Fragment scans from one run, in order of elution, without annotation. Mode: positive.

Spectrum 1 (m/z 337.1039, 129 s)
[269.9196, 15] / [276.9084, 16] / [290.9002, 19] / [294.9178, 100] / [295.9151, 15] /
[296.9147, 13] / [297.8919, 8] / [298.9033, 6] / [299.9009, 12] / [306.9048, 8] /
[308.9066, 28] / [310.9055, 12] / [312.9282, 52] / [313.9197, 8] / [314.9234, 13] /
[317.9340, 13] / [331.2105, 9] / [337.1042, 16]

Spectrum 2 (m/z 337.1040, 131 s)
[248.9436, 6] / [269.9186, 16] / [270.8898, 8] / [276.9078, 29] / [277.9023, 9] /
[290.8981, 21] / [294.9195, 100] / [295.9191, 14] / [296.9173, 10] / [297.9023, 10] /
[299.9015, 11] / [306.9017, 9] / [308.9067, 30] / [312.9292, 86] / [313.9256, 13] /
[314.9277, 14] / [317.9293, 10] / [337.1027, 13]

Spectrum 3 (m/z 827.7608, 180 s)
[70.0664, 7] / [84.0817, 22] / [102.0545, 11] / [129.1015, 100] / [130.1046, 7] /
[183.1485, 10] / [185.0939, 7] / [187.0709, 10] / [213.0867, 7] / [217.0798, 7] /
[226.1183, 23] / [240.1353, 16] / [244.1284, 15] / [258.1085, 8] / [313.1838, 11] /
[442.2293, 8] / [544.2072, 8] / [773.8986, 7]

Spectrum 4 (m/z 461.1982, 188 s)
[102.0906, 4] / [139.1095, 4] / [368.8782, 5] / [412.8407, 5] / [428.8497, 11] /
[446.8622, 5] / [459.1833, 37] / [461.1980, 100]

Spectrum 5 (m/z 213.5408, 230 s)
[84.9594, 56] / [92.0502, 47] / [102.9699, 17] / [108.0431, 82] / [133.9792, 70] /
[142.9841, 100] / [143.9865, 12] / [156.0113, 29] / [161.0489, 25] / [170.0517, 56] /
[172.0889, 12] / [172.9712, 15] / [180.0087, 16] / [194.0228, 18] / [194.9518, 14] /
[198.0182, 16] / [200.9446, 16] / [212.0331, 74]

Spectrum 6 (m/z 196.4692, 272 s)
[107.0472, 5] / [120.9527, 5] / [124.9998, 4] / [135.0429, 6] / [138.9620, 10] /
[156.9740, 23] / [172.9695, 5] / [174.9835, 100] / [176.9807, 13] / [192.9847, 7]

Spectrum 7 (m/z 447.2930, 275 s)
[262.9183, 11] / [263.9157, 5] / [271.9231, 4] / [350.8691, 3] / [351.8714, 3] /
[368.8846, 5] / [414.8558, 3] / [428.8510, 6] / [447.2920, 100]

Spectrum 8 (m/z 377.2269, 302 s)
[290.8958, 10] / [291.9075, 6] / [308.9032, 13] / [329.1319, 5] / [350.8681, 5] /
[356.8831, 7] / [357.8708, 5] / [374.8947, 7] / [375.2067, 8] / [377.2233, 100]

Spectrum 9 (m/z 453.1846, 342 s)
[119.0861, 10] / [135.0786, 5] / [319.0831, 5] / [370.8865, 4] / [453.1788, 100]

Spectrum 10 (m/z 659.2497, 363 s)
[343.1933, 6] / [479.1879, 56] / [480.1901, 15] / [497.1976, 100] / [498.2021, 32] /
[659.2456, 5]

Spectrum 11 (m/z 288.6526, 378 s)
[86.0975, 23] / [104.1067, 23] / [112.9917, 6] / [124.9986, 42] / [131.0011, 9] /
[136.9318, 19] / [139.0309, 10] / [154.9410, 27] / [162.9476, 5] / [172.9522, 15] /
[180.9561, 10] / [181.0240, 9] / [184.0725, 100] / [190.9621, 14] / [198.9675, 13] /
[216.9785, 18] / [228.9775, 11] / [240.0995, 29]

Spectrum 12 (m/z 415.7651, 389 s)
[104.1067, 48] / [112.9913, 14] / [131.0011, 12] / [136.9296, 9] / [149.0112, 11] /
[158.0395, 15] / [167.0435, 20] / [184.0727, 100] / [198.9677, 10] / [216.9780, 16] /
[228.9764, 15] / [240.0971, 13] / [277.1537, 14] / [296.0579, 10] / [314.0670, 9] /
[331.2166, 21] / [335.1897, 27] / [353.2000, 26]

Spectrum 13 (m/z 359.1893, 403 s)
[97.9680, 6] / [110.9757, 5] / [115.9770, 4] / [123.0121, 4] / [128.9858, 5] /
[146.9951, 5] / [201.0413, 7] / [236.0710, 5] / [247.0630, 7] / [254.0797, 6] /
[265.0741, 7] / [341.1782, 88] / [342.1811, 14] / [359.1892, 100]

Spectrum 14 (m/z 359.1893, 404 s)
[97.9681, 5] / [110.9761, 7] / [146.9960, 5] / [183.0322, 5] / [201.0437, 10] /
[202.0488, 4] / [203.0592, 4] / [215.0564, 4] / [219.0504, 4] / [236.0696, 6] /
[247.0628, 7] / [254.0813, 8] / [265.0773, 7] / [266.0803, 4] / [341.1780, 94] /
[342.1804, 13] / [343.1890, 4] / [359.1889, 100]

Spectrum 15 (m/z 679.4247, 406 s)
[341.1783, 36] / [342.1823, 8] / [359.1891, 100] / [360.1923, 23] / [361.1976, 4] /
[377.1996, 57] / [378.2042, 12]

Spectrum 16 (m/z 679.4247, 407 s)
[341.1786, 34] / [342.1828, 9] / [359.1892, 100] / [360.1927, 23] / [361.2017, 4] /
[377.1991, 52] / [378.2018, 11]

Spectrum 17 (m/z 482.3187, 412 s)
[283.2627, 100] / [284.2669, 21] / [341.3047, 27] / [342.3074, 7]

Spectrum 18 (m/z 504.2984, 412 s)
[102.0908, 8] / [283.2624, 100] / [284.2651, 20] / [341.3061, 8] / [380.3105, 4] /
[504.2953, 20]

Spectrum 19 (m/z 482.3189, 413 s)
[283.2629, 100] / [284.2652, 23] / [341.3046, 34] / [342.3099, 6] / [482.3171, 4]

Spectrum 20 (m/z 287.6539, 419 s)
[154.9419, 7] / [172.9533, 10] / [180.0800, 100] / [181.0854, 31] / [182.0880, 5] /
[228.9746, 5]

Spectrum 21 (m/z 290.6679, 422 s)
[86.0971, 14] / [104.1070, 59] / [112.9914, 21] / [124.9987, 21] / [131.0001, 25] /
[136.9301, 10] / [148.0363, 10] / [149.0120, 10] / [154.9409, 22] / [172.9517, 22] /
[180.9563, 15] / [184.0722, 100] / [190.9582, 12] / [198.9669, 10] / [210.9663, 12] /
[216.9777, 26] / [228.9753, 19] / [246.9882, 12]

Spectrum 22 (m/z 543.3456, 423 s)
[86.0972, 5] / [104.1069, 61] / [146.9812, 16] / [184.0731, 7] / [341.3043, 21] /
[342.3071, 4] / [477.2288, 4] / [487.2803, 100] / [488.2831, 16] / [506.3608, 12] /
[513.8085, 4] / [543.3455, 6]

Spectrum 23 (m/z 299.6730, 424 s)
[86.0972, 11] / [104.1069, 57] / [112.9909, 21] / [124.9984, 18] / [131.0010, 15] /
[136.9313, 43] / [149.0123, 18] / [154.9412, 51] / [172.9520, 52] / [180.9559, 15] /
[184.0734, 100] / [190.9621, 59] / [192.9583, 17] / [198.9677, 20] / [210.9682, 24] /
[216.9769, 25] / [228.9770, 44] / [246.9891, 16]

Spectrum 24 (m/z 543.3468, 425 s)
[86.0972, 7] / [104.1068, 50] / [146.9813, 18] / [184.0733, 7] / [341.3053, 23] /
[487.2797, 100] / [488.2840, 15] / [506.3602, 9] / [543.3485, 7]

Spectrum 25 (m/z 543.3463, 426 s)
[86.0969, 9] / [104.1068, 60] / [146.9818, 18] / [184.0733, 7] / [341.3051, 23] /
[342.3095, 5] / [477.2307, 4] / [487.2798, 100] / [488.2832, 18] / [506.3614, 8] /
[543.3474, 5]

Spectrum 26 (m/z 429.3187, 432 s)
[154.9409, 2] / [172.9518, 2] / [184.0732, 2] / [190.9586, 3] / [197.9813, 2] /
[215.9946, 2] / [230.0839, 2] / [232.9311, 2] / [250.9332, 2] / [293.1058, 2] /
[339.2186, 2] / [369.2096, 35] / [370.2166, 6] / [376.2739, 2] / [387.2196, 32] /
[388.2215, 5] / [405.2309, 9] / [429.3192, 100]

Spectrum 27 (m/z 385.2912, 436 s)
[184.0733, 3] / [283.2641, 11] / [284.2686, 4] / [369.2263, 3] / [385.2911, 100]

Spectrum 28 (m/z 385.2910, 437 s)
[86.0951, 6] / [184.0734, 8] / [216.9761, 4] / [225.0810, 4] / [283.2640, 18] /
[284.2605, 5] / [331.2161, 4] / [385.2929, 100]

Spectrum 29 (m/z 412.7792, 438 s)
[86.0974, 15] / [124.9976, 12] / [163.0172, 25] / [184.0723, 16] / [198.9674, 6] /
[283.2590, 9] / [319.1938, 13] / [337.2047, 100] / [338.2101, 21] / [339.2191, 17] /
[341.2325, 9] / [343.1918, 10] / [345.2079, 27] / [355.2134, 14] / [359.2475, 7] /
[363.2155, 12] / [365.2339, 11] / [368.8746, 7]

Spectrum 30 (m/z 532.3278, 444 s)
[102.0908, 19] / [222.0385, 5] / [246.9773, 4] / [311.2931, 100] / [312.2984, 22] /
[331.2110, 5] / [408.3429, 6] / [532.3287, 32]

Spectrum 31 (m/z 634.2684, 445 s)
[184.0726, 17] / [204.0285, 16] / [311.2942, 100] / [312.2988, 25] / [368.3526, 20] /
[369.3518, 5] / [510.2824, 47] / [511.2901, 12] / [634.2675, 43]

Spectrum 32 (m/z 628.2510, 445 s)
[184.0723, 14] / [311.2446, 5] / [311.2954, 100] / [312.2995, 31] / [341.2363, 11] /
[359.2465, 15] / [360.2505, 5] / [424.3107, 8] / [478.3239, 5] / [504.2647, 56] /
[505.2637, 11] / [522.2705, 11] / [523.2845, 8] / [532.3281, 19] / [533.3350, 5] /
[540.2935, 6] / [625.0284, 12] / [628.2502, 8]

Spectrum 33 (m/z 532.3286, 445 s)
[102.0925, 16] / [184.0733, 10] / [311.2935, 100] / [312.2993, 15] / [390.8537, 6] /
[408.3498, 6] / [461.2688, 4] / [509.8221, 5] / [532.3305, 32]

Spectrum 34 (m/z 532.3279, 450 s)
[102.0913, 13] / [311.2943, 100] / [312.2974, 22] / [408.3457, 6] / [532.3278, 32]

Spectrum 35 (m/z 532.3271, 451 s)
[102.0910, 11] / [311.2942, 100] / [312.2968, 19] / [408.3415, 5] / [532.3300, 36]

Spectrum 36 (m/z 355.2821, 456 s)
[95.0851, 3] / [109.1018, 3] / [240.9179, 3] / [245.2271, 3] / [285.1728, 11] /
[297.2816, 5] / [303.1853, 15] / [304.1892, 5] / [317.1782, 10] / [321.1971, 4] /
[335.1903, 12] / [355.2819, 100]

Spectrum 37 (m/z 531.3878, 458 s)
[86.0979, 2] / [102.0922, 2] / [303.1859, 2] / [311.2945, 20] / [312.3035, 3] /
[313.2079, 2] / [337.2032, 2] / [339.2168, 2] / [478.3377, 2] / [490.3713, 2] /
[531.3864, 100]

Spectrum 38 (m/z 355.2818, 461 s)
[184.0737, 5] / [285.1757, 11] / [303.1837, 50] / [304.1901, 12] / [305.2172, 5] /
[307.1663, 6] / [321.1933, 8] / [355.2800, 100]

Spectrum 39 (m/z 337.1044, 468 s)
[290.8974, 6] / [293.1812, 5] / [308.9098, 8] / [310.9028, 5] / [311.1891, 100] /
[312.1932, 17] / [329.2003, 47] / [330.2069, 14]

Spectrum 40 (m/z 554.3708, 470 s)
[86.0986, 5] / [163.0191, 3] / [184.0721, 7] / [220.9307, 3] / [337.2029, 7] /
[339.2296, 4] / [363.2152, 3] / [366.2375, 3] / [371.2265, 13] / [372.2311, 3] /
[389.2373, 6] / [478.3317, 15] / [479.3298, 7] / [504.3396, 6] / [506.3582, 4] /
[532.3713, 3] / [552.3744, 3] / [554.3740, 100]

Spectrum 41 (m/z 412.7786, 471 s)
[86.0943, 8] / [124.9983, 11] / [163.0120, 11] / [184.0729, 11] / [311.2951, 100] /
[312.2975, 21] / [313.2040, 23] / [319.1893, 12] / [331.2148, 48] / [337.2030, 61] /
[338.2052, 13] / [341.2380, 10] / [345.2088, 11] / [355.2174, 13] / [359.2463, 13] /
[363.2191, 11] / [365.2360, 9] / [367.1960, 22]

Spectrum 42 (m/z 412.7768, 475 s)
[86.0973, 8] / [163.0153, 13] / [184.0728, 10] / [295.1911, 6] / [311.2964, 100] /
[312.2966, 23] / [313.2040, 14] / [319.1949, 5] / [331.2172, 18] / [337.2044, 45] /
[338.2075, 11] / [339.2258, 6] / [345.2094, 14] / [355.2160, 7] / [357.2332, 6] /
[363.2210, 13] / [365.2314, 5] / [367.1941, 7]

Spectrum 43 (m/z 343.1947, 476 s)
[97.9660, 2] / [105.0018, 2] / [123.0129, 3] / [128.9860, 3] / [148.0045, 2] /
[171.0313, 3] / [183.0338, 3] / [185.0476, 2] / [189.0460, 2] / [201.0433, 3] /
[211.0652, 4] / [223.0625, 3] / [229.0735, 6] / [241.0738, 3] / [263.1015, 3] /
[281.1048, 4] / [283.2651, 3] / [343.1945, 100]

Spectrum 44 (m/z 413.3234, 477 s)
[86.0966, 2] / [124.9981, 1] / [163.0145, 2] / [184.0743, 2] / [311.2946, 17] /
[312.2952, 4] / [313.1994, 1] / [319.1908, 3] / [331.2127, 1] / [337.2060, 8] /
[338.2037, 1] / [339.2154, 2] / [343.2002, 1] / [345.2092, 2] / [355.2131, 1] /
[357.2310, 1] / [363.2201, 2] / [413.3235, 100]

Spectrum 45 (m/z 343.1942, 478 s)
[146.9956, 5] / [155.0405, 6] / [163.1481, 4] / [189.0425, 5] / [211.0596, 6] /
[229.0706, 6] / [283.2655, 5] / [319.1920, 19] / [321.2308, 16] / [322.2242, 9] /
[323.2278, 5] / [337.2049, 88] / [338.2090, 16] / [339.2426, 11] / [341.2074, 5] /
[343.1945, 100]

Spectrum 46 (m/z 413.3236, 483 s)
[184.0712, 3] / [311.2943, 33] / [312.3009, 6] / [337.2052, 10] / [338.2078, 3] /
[355.2128, 3] / [363.2212, 2] / [413.3235, 100]

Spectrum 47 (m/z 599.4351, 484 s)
[319.1943, 17] / [337.2047, 100] / [338.2084, 21] / [355.2155, 14]

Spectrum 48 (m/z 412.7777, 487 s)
[86.0961, 27] / [124.9986, 18] / [163.0168, 18] / [184.0717, 15] / [311.2956, 22] /
[319.1926, 15] / [320.1989, 7] / [331.2144, 9] / [337.2039, 100] / [338.2093, 17] /
[339.2191, 17] / [343.1954, 11] / [345.2072, 19] / [347.2259, 8] / [355.2180, 18] /
[359.2459, 9] / [363.2209, 14] / [365.2358, 13]

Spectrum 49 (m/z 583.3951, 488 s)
[184.0709, 4] / [337.2087, 2] / [519.2614, 2] / [580.3872, 3] / [583.3939, 100]

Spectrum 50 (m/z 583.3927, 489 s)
[184.0692, 6] / [337.2073, 2] / [519.2690, 2] / [580.3842, 3] / [583.3945, 100]

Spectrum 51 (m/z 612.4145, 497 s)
[184.0684, 1] / [612.4161, 100]

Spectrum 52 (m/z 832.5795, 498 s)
[86.0974, 5] / [146.9814, 15] / [184.0725, 100] / [185.0751, 5] / [627.5367, 4] /
[649.5170, 19] / [650.5187, 10] / [651.5308, 6] / [773.5083, 18] / [774.5132, 9] /
[830.5499, 5] / [832.5804, 33]

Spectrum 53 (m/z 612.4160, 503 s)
[609.3856, 3] / [612.4154, 100]

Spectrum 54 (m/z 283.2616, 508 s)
[81.0724, 49] / [88.0779, 100] / [95.0877, 48] / [102.0927, 68] / [107.0844, 78] /
[109.1024, 50] / [135.1179, 76]

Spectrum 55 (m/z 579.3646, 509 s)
[184.0722, 23] / [277.1394, 100] / [278.1425, 15]

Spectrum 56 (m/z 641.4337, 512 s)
[184.0706, 1] / [283.2601, 2] / [311.2939, 1] / [389.2483, 1] / [621.0763, 1] /
[639.3867, 4] / [639.4504, 1] / [641.4341, 100]

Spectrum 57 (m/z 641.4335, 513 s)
[184.0692, 1] / [255.2280, 1] / [283.2649, 1] / [447.2881, 1] / [458.8467, 1] /
[621.4139, 1] / [639.3879, 2] / [641.4345, 100]

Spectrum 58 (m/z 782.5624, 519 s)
[146.9808, 23] / [184.0720, 100] / [577.5157, 7] / [599.4983, 14] / [600.5032, 6] /
[723.4910, 15] / [724.4935, 8] / [782.5643, 22]

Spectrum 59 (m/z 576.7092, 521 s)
[342.8879, 5] / [343.1858, 6] / [506.3641, 8] / [573.4294, 18] / [574.4375, 10] /
[576.7081, 100]

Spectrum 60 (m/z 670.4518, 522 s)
[184.0731, 6] / [283.2620, 5] / [311.2958, 6] / [447.2928, 2] / [667.4356, 4] /
[668.4456, 2] / [668.6270, 3] / [670.4554, 100]

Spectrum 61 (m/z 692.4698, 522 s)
[184.0726, 21] / [311.2924, 61] / [312.2939, 10] / [689.4821, 8] / [690.4520, 4] /
[690.4963, 5] / [692.4687, 100]

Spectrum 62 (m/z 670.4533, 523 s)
[184.0708, 2] / [283.2647, 3] / [311.2922, 4] / [312.2950, 2] / [389.2447, 1] /
[667.4357, 1] / [668.6201, 2] / [670.4543, 100]

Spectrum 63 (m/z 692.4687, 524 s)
[184.0717, 32] / [311.2929, 91] / [312.2931, 8] / [689.4981, 5] / [690.5001, 4] /
[692.4661, 100]

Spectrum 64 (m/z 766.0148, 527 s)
[146.9807, 5] / [184.0720, 100] / [185.0749, 18] / [186.0762, 6] / [707.4979, 4] /
[762.5886, 7] / [766.0173, 17]

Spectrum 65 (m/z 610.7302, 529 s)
[184.0732, 6] / [608.3817, 6] / [610.7251, 100]

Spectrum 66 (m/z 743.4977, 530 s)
[184.0718, 100] / [185.0771, 5] / [743.4996, 36]

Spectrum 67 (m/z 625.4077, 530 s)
[477.9847, 5] / [540.0005, 11] / [558.0139, 4] / [622.0259, 100] / [623.0276, 26]

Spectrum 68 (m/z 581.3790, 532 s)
[400.8423, 6] / [581.3782, 100]

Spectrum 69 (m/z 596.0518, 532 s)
[104.1055, 5] / [184.0719, 21] / [596.0565, 100]

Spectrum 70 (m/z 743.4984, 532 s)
[184.0711, 100] / [185.0744, 8] / [743.4969, 28]

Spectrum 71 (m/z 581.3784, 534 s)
[422.8208, 5] / [579.3791, 6] / [581.3783, 100]

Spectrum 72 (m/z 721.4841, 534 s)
[184.0711, 67] / [686.4570, 3] / [718.5801, 4] / [721.4849, 100]

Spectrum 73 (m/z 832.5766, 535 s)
[86.0970, 8] / [146.9800, 54] / [164.9901, 7] / [184.0715, 51] / [341.3008, 6] /
[489.2299, 3] / [627.5303, 12] / [628.5342, 7] / [629.5410, 3] / [649.5125, 62] /
[650.5166, 33] / [651.5211, 13] / [653.4716, 7] / [773.5034, 61] / [774.5079, 32] /
[775.5103, 11] / [777.4687, 7] / [832.5772, 100]

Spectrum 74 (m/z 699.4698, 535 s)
[311.2917, 93] / [312.2962, 22] / [696.5783, 4] / [696.6414, 17] / [697.6519, 11] /
[699.4745, 100]

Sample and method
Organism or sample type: Mus musculus
MS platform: impact
Preparation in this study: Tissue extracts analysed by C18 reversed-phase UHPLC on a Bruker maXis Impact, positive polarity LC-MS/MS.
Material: vagina
Method: C18 RP-UHPLC positive maXis Impact
Treatment: Candida colonization
Accession: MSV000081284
